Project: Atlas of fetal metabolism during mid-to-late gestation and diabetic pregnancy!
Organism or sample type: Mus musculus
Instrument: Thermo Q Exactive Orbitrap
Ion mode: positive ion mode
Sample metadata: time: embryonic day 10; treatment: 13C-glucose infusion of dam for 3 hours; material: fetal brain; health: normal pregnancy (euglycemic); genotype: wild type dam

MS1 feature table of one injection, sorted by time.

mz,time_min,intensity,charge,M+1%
163.0292,16.17,9.3e3,-,-
402.0146,16.17,8.5e3,-,-
121.0189,16.17,7.4e3,-,-
270.8936,16.17,7.3e3,-,-
248.9116,16.17,6.6e3,-,-
113.0599,16.17,4.7e3,-,-
398.8717,16.23,3.5e4,-,-
464.8433,16.23,2.9e4,-,-
212.0588,16.23,2.9e4,-,-
530.8128,16.23,2.3e4,-,-
570.8076,16.23,1.3e4,-,-
440.8762,16.23,8.3e3,-,-
168.0436,16.23,6.8e3,-,-
212.1786,16.28,2.7e4,-,-
444.8498,16.28,1.2e4,-,-
128.9686,16.34,3.1e4,-,-
539.8450,16.40,1.2e4,-,-
811.8008,16.45,5.1e4,-,-
895.7838,16.45,4.9e4,-,-
979.7656,16.45,3.6e4,-,-
696.8190,16.45,3.2e4,-,-
917.7653,16.45,1.7e4,-,-
623.8276,16.45,1.7e4,-,-
257.1490,16.45,1.3e4,-,-
128.9359,16.51,1.5e5,-,-
926.7842,16.51,6.9e4,-,-
168.9190,16.51,6.7e4,-,-
168.9517,16.51,5.4e4,-,-
937.7741,16.51,5.0e4,-,-
873.8016,16.51,4.0e4,-,-
864.7834,16.51,3.7e4,-,-
915.7935,16.51,3.3e4,-,-
171.0990,16.51,3.1e4,-,-
166.9746,16.51,3.0e4,-,-
128.9306,16.51,2.6e4,-,-
612.8367,16.51,2.4e4,-,-
948.7638,16.51,2.4e4,-,-
927.2844,16.51,2.4e4,-,-
957.7834,16.51,2.3e4,-,-
581.8365,16.51,2.1e4,-,-
252.0248,16.51,1.9e4,-,-
405.1986,16.51,1.8e4,-,-
790.3205,16.51,1.6e4,-,-
748.3298,16.51,1.5e4,2,91
168.8872,16.57,1.7e5,-,-
168.9380,16.57,1.3e5,-,-
822.7927,16.57,1.3e5,-,-
674.8370,16.57,1.2e5,1,15
968.7752,16.57,1.2e5,1,18
705.8372,16.57,1.1e5,-,-
758.8194,16.57,1.1e5,-,-
842.8016,16.57,9.4e4,-,-
234.9572,16.57,8.9e4,-,-
128.9670,16.57,8.8e4,-,-
128.9599,16.57,8.0e4,-,-
685.8280,16.57,8.0e4,-,-
234.8214,16.57,7.8e4,-,-
140.9712,16.57,7.0e4,-,-
769.8103,16.57,7.0e4,-,-
643.8368,16.57,6.9e4,-,-
559.8550,16.57,6.6e4,-,-
128.9644,16.57,6.5e4,-,-
128.9437,16.57,6.4e4,-,-
256.0583,16.57,6.3e4,-,-
853.7925,16.57,5.1e4,2,59
831.8100,16.57,5.1e4,-,-
180.9636,16.57,4.8e4,-,-
206.9430,16.57,4.4e4,-,-
209.9721,16.57,4.3e4,-,-
537.8729,16.57,4.1e4,-,-
314.9019,16.57,4.0e4,-,-
168.9554,16.57,3.8e4,-,-
168.9663,16.57,3.6e4,-,-
528.8550,16.57,3.2e4,-,-
780.8011,16.57,2.9e4,-,-
142.0054,16.57,2.9e4,-,-
168.9310,16.57,2.8e4,-,-
168.9613,16.57,2.7e4,-,-
228.9507,16.57,2.7e4,-,-
318.7465,16.57,2.6e4,-,-
378.8784,16.57,2.6e4,-,-
720.7729,16.57,2.6e4,-,-
644.3383,16.57,2.5e4,-,-
106.9422,16.57,2.3e4,-,-
274.8131,16.57,2.3e4,-,-
168.9336,16.57,2.3e4,-,-
184.9610,16.57,2.2e4,-,-
658.7716,16.57,2.1e4,-,-
728.3206,16.57,2.1e4,-,-
686.3294,16.57,1.8e4,-,-
591.3567,16.57,1.8e4,-,-
234.9440,16.57,1.7e4,-,-
812.3023,16.57,1.7e4,-,-
96.9576,16.57,1.5e4,-,-
234.8939,16.57,1.4e4,-,-
832.3127,16.57,1.3e4,-,-
508.8457,16.62,2.0e5,-,-
147.9979,16.62,2.0e5,-,-
592.8276,16.62,1.9e5,-,-
105.0426,16.62,1.9e5,-,-
676.8101,16.62,1.9e5,1,10
738.8101,16.62,1.6e5,1,11
663.8464,16.62,1.5e5,1,8
552.8095,16.62,1.3e5,-,-
621.8552,16.62,1.2e5,-,-
530.8284,16.62,1.2e5,-,-
486.8382,16.62,1.2e5,-,-
614.8101,16.62,1.1e5,-,-
862.8107,16.62,1.1e5,-,-
906.7744,16.62,1.0e5,-,-
590.8550,16.62,1.0e5,-,-
579.8642,16.62,1.0e5,-,-
946.7933,16.62,9.0e4,-,-
212.0324,16.62,8.0e4,-,-
727.8191,16.62,7.8e4,-,-
698.7914,16.62,7.8e4,-,-
747.8286,16.62,7.4e4,1,18
789.8196,16.62,7.2e4,-,-
292.9075,16.62,7.1e4,-,-
601.8458,16.62,6.5e4,-,-
211.9514,16.62,6.4e4,-,-
636.7928,16.62,6.2e4,-,-
484.8943,16.62,5.7e4,-,-
190.9536,16.62,5.7e4,-,-
186.9563,16.62,5.4e4,-,-
760.7922,16.62,5.1e4,-,-
506.8735,16.62,4.3e4,-,-
782.7735,16.62,4.3e4,-,-
517.8640,16.62,4.3e4,-,-
136.0214,16.62,4.0e4,-,-
70.3158,16.62,3.7e4,-,-
261.1204,16.62,3.7e4,-,-
664.3471,16.62,3.2e4,-,-
990.7565,16.62,3.1e4,-,-
356.8964,16.62,3.1e4,-,-
398.8841,16.62,2.9e4,-,-
312.9067,16.62,2.9e4,-,-
296.0509,16.62,2.9e4,-,-
127.9695,16.62,2.9e4,-,-
592.8018,16.62,2.7e4,-,-
317.9155,16.62,2.7e4,-,-
804.7551,16.62,2.6e4,-,-
79.6470,16.62,2.5e4,-,-
145.9799,16.62,2.5e4,-,-
844.7728,16.62,2.4e4,-,-
497.8549,16.62,2.4e4,-,-
969.2750,16.62,2.2e4,2,95
928.7564,16.62,2.2e4,-,-
633.3476,16.62,2.2e4,-,-
84.9635,16.62,2.1e4,-,-
77.2046,16.62,2.0e4,-,-
665.8182,16.62,1.8e4,-,-
88.9783,16.62,1.8e4,-,-
286.9273,16.62,1.8e4,-,-
128.9734,16.68,1.1e5,-,-
104.0085,16.68,8.0e4,-,-
128.9415,16.68,5.0e4,-,-
168.9753,16.68,4.7e4,-,-
296.8597,16.68,4.1e4,-,-
274.8578,16.68,3.8e4,-,-
297.0558,16.68,3.0e4,-,-
296.9699,16.68,2.8e4,-,-
759.3205,16.68,2.5e4,-,-
169.9796,16.68,2.5e4,-,-
843.3026,16.68,2.3e4,-,-
106.9593,16.68,2.1e4,-,-
318.8349,16.68,2.1e4,-,-
82.0268,16.68,1.5e4,-,-
89.1078,16.68,1.3e4,-,-
169.0058,16.74,1.1e5,-,-
234.9543,16.74,5.5e4,-,-
682.8237,16.74,5.0e4,-,-
235.0155,16.74,4.8e4,-,-
250.9325,16.74,4.0e4,-,-
598.8419,16.74,3.8e4,-,-
629.8429,16.74,3.6e4,-,-
275.0332,16.74,3.2e4,-,-
640.8327,16.74,3.0e4,-,-
122.9455,16.79,2.0e5,-,-
480.8558,16.79,1.8e5,-,-
564.8380,16.79,1.6e5,-,-
418.8556,16.79,1.6e5,-,-
396.8476,16.79,1.3e5,-,-
502.8376,16.79,1.2e5,-,-
648.8203,16.79,1.2e5,-,-
626.8383,16.79,1.1e5,-,-
732.8020,16.79,9.3e4,-,-
440.8377,16.79,8.6e4,-,-
710.8202,16.79,8.6e4,-,-
146.1650,16.79,7.9e4,-,-
462.8192,16.79,7.8e4,-,-
586.8195,16.79,7.0e4,-,-
670.8018,16.79,6.9e4,-,-
816.7847,16.79,6.6e4,-,-
94.9295,16.79,6.0e4,-,-
794.8026,16.79,4.9e4,-,-
900.7662,16.79,4.8e4,-,-
524.8196,16.79,4.3e4,-,-
692.7837,16.79,4.1e4,-,-
608.8014,16.79,3.6e4,-,-
766.8060,16.79,3.5e4,-,-
228.0062,16.79,2.3e4,-,-
358.8528,16.79,2.2e4,-,-
714.7649,16.79,2.0e4,-,-
216.0661,16.79,1.9e4,-,-
84.9117,16.79,1.8e4,-,-
458.8737,16.85,1.4e5,-,-
144.8806,16.85,1.2e5,-,-
224.9120,16.85,7.2e4,-,-
664.7936,16.85,6.9e4,-,-
748.7760,16.85,5.7e4,-,-
144.9203,16.85,4.7e4,-,-
144.9455,16.85,4.6e4,-,-
230.9076,16.85,4.1e4,-,-
686.7760,16.85,3.4e4,-,-
144.9029,16.85,2.2e4,-,-
412.8475,16.90,2.0e5,-,-
558.8300,16.90,1.9e5,-,-
372.8290,16.90,1.2e5,-,-
580.8119,16.90,9.1e4,-,-
144.9214,16.90,8.5e4,-,-
496.8297,16.90,8.0e4,-,-
144.9226,16.90,7.9e4,-,-
434.8296,16.90,7.2e4,-,-
144.9333,16.90,7.0e4,-,-
642.8119,16.90,5.5e4,-,-
412.8219,16.90,5.1e4,-,-
518.8118,16.90,5.0e4,-,-
726.7939,16.90,4.8e4,-,-
456.8117,16.90,4.4e4,-,-
478.7931,16.90,4.2e4,-,-
352.8448,16.90,3.9e4,-,-
764.7502,16.90,3.2e4,-,-
560.8285,16.90,3.1e4,-,-
414.8452,16.90,3.1e4,-,-
184.9872,16.90,2.9e4,-,-
602.7936,16.90,2.9e4,-,-
152.9720,16.90,2.7e4,-,-
144.9164,16.90,2.5e4,-,-
144.9384,16.90,2.4e4,-,-
848.7323,16.90,2.3e4,-,-
702.7490,16.90,2.2e4,-,-
184.9112,16.90,2.2e4,-,-
540.7942,16.90,2.0e4,-,-
374.8267,16.90,1.8e4,-,-
242.9101,16.90,1.6e4,-,-
192.9645,16.90,1.4e4,-,-
730.7415,16.90,1.4e4,-,-
646.7608,16.90,1.2e4,-,-
390.8654,16.96,1.5e5,-,-
574.8039,16.96,1.3e5,1,8
144.9733,16.96,1.1e5,-,-
474.8479,16.96,8.9e4,-,-
596.7857,16.96,7.9e4,-,-
146.9313,16.96,7.9e4,-,-
284.8755,16.96,7.1e4,-,-
512.8037,16.96,5.9e4,-,-
680.7676,16.96,5.3e4,-,-
308.8811,16.96,5.1e4,-,-
308.8554,16.96,4.8e4,-,-
160.8935,16.96,4.4e4,-,-
144.9091,16.96,4.3e4,-,-
246.8814,16.96,4.3e4,-,-
658.7853,16.96,3.7e4,-,-
534.7857,16.96,3.2e4,-,-
780.7234,16.96,3.0e4,-,-
428.7968,16.96,2.8e4,-,-
742.7677,16.96,2.8e4,-,-
864.7063,16.96,2.6e4,-,-
494.7667,16.96,2.4e4,-,-
618.7671,16.96,2.3e4,-,-
472.7858,16.96,2.1e4,-,-
598.7845,16.96,1.8e4,-,-
222.9167,16.96,1.8e4,-,-
948.6870,16.96,1.5e4,-,-
492.8196,16.96,1.5e4,-,-
638.7759,16.96,1.2e4,-,-
802.7052,16.96,1.2e4,-,-
640.7487,16.96,1.1e4,-,-
677.7624,16.96,9.7e3,-,-
322.8314,17.01,1.7e5,-,-
366.8211,17.01,1.4e5,-,-
80.9543,17.01,1.4e5,-,-
428.8214,17.01,1.3e5,-,-
490.8216,17.01,6.9e4,-,-
388.8027,17.01,6.3e4,-,-
612.7594,17.01,5.9e4,1,15
164.8974,17.01,4.3e4,-,-
696.7413,17.01,4.3e4,-,-
450.8033,17.01,3.7e4,-,-
430.8192,17.01,3.2e4,-,-
324.8293,17.01,3.2e4,-,-
272.0322,17.01,3.1e4,-,-
368.8190,17.01,3.1e4,-,-
796.6971,17.01,2.3e4,-,-
78.9750,17.01,2.3e4,-,-
408.8372,17.01,2.2e4,-,-
144.9351,17.01,2.2e4,-,-
240.8858,17.01,2.1e4,-,-
718.7240,17.01,2.1e4,-,-
880.6797,17.01,2.0e4,-,-
488.7594,17.01,1.7e4,-,-
758.7417,17.01,1.7e4,-,-
144.9393,17.01,1.7e4,-,-
514.8018,17.01,1.4e4,-,-
818.6786,17.01,1.3e4,-,-
444.7692,17.01,1.3e4,-,-
746.7164,17.01,1.3e4,-,-
662.7345,17.01,1.2e4,-,-
510.7408,17.01,1.2e4,-,-
682.7661,17.01,1.1e4,-,-
78.9487,17.01,9.9e3,-,-
81.9883,17.01,9.7e3,-,-
266.9064,17.01,9.5e3,-,-
322.8572,17.07,2.1e5,-,-
298.8128,17.07,1.9e5,-,-
218.8655,17.07,1.3e5,-,-
360.8130,17.07,1.2e5,-,-
276.8309,17.07,9.8e4,-,-
590.7777,17.07,9.5e4,-,-
444.7951,17.07,9.1e4,-,-
406.8395,17.07,9.0e4,-,-
262.8551,17.07,7.8e4,-,-
382.7949,17.07,7.6e4,-,-
79.9902,17.07,7.6e4,-,-
140.9174,17.07,6.8e4,-,-
144.8823,17.07,6.6e4,-,-
346.8370,17.07,6.5e4,-,-
160.9555,17.07,6.5e4,-,-
238.8752,17.07,6.0e4,-,-
338.8311,17.07,5.9e4,-,-
232.8413,17.07,5.6e4,-,-
300.8109,17.07,5.6e4,-,-
243.9801,17.07,5.5e4,-,-
338.8052,17.07,5.4e4,-,-
160.8944,17.07,5.3e4,-,-
324.8551,17.07,5.2e4,-,-
422.8133,17.07,5.1e4,-,-
606.7519,17.07,5.0e4,-,-
160.9081,17.07,4.8e4,-,-
222.9014,17.07,4.4e4,-,-
506.7954,17.07,4.2e4,-,-
628.7333,17.07,4.2e4,-,-
124.9437,17.07,4.0e4,-,-
528.7772,17.07,3.9e4,-,-
712.7149,17.07,3.8e4,-,-
144.9320,17.07,3.7e4,-,-
674.7591,17.07,3.5e4,-,-
160.9067,17.07,3.4e4,-,-
460.7690,17.07,3.1e4,-,-
362.8108,17.07,3.0e4,-,-
466.7771,17.07,2.9e4,-,-
404.7768,17.07,2.8e4,-,-
446.7929,17.07,2.8e4,-,-
160.9224,17.07,2.7e4,-,-
592.7759,17.07,2.7e4,-,-
180.8712,17.07,2.6e4,-,-
340.8291,17.07,2.2e4,-,-
376.7867,17.07,2.1e4,-,-
728.6893,17.07,2.0e4,-,-
544.7512,17.07,2.0e4,-,-
384.7926,17.07,1.9e4,-,-
608.7501,17.07,1.9e4,-,-
622.7248,17.07,1.8e4,-,-
314.7866,17.07,1.8e4,-,-
690.7333,17.07,1.8e4,-,-
650.7145,17.07,1.7e4,-,-
774.7141,17.07,1.7e4,-,-
144.9038,17.07,1.6e4,-,-
160.8733,17.07,1.6e4,-,-
508.7940,17.07,1.6e4,-,-
630.7317,17.07,1.5e4,-,-
340.8034,17.07,1.5e4,-,-
424.8111,17.07,1.5e4,-,-
530.7752,17.07,1.5e4,-,-
200.8197,17.07,1.3e4,-,-
160.9147,17.07,1.3e4,-,-
200.9349,17.07,1.2e4,-,-
390.8006,17.07,1.1e4,-,-
162.9545,17.07,1.0e4,-,-
78.9637,17.07,1.0e4,-,-
676.7574,17.07,9.8e3,-,-
160.8484,17.13,5.2e4,-,-
288.0061,17.13,4.5e4,-,-
277.0942,17.13,4.1e4,-,-
198.9226,17.13,3.3e4,-,-
232.0399,17.13,2.8e4,-,-
160.8789,17.13,2.8e4,-,-
812.6707,17.13,2.2e4,-,-
78.9380,17.13,2.1e4,-,-
94.9060,17.13,2.0e4,-,-
421.1724,17.13,1.7e4,-,-
184.0730,17.13,1.4e4,-,-
896.6539,17.13,1.2e4,-,-
157.9793,17.13,7.4e3,-,-
290.0040,17.13,7.0e3,-,-
112.9799,17.19,6.8e4,-,-
89.0690,17.19,1.9e4,-,-
688.7525,17.30,8.6e3,-,-
118.1205,17.41,8.0e3,-,-
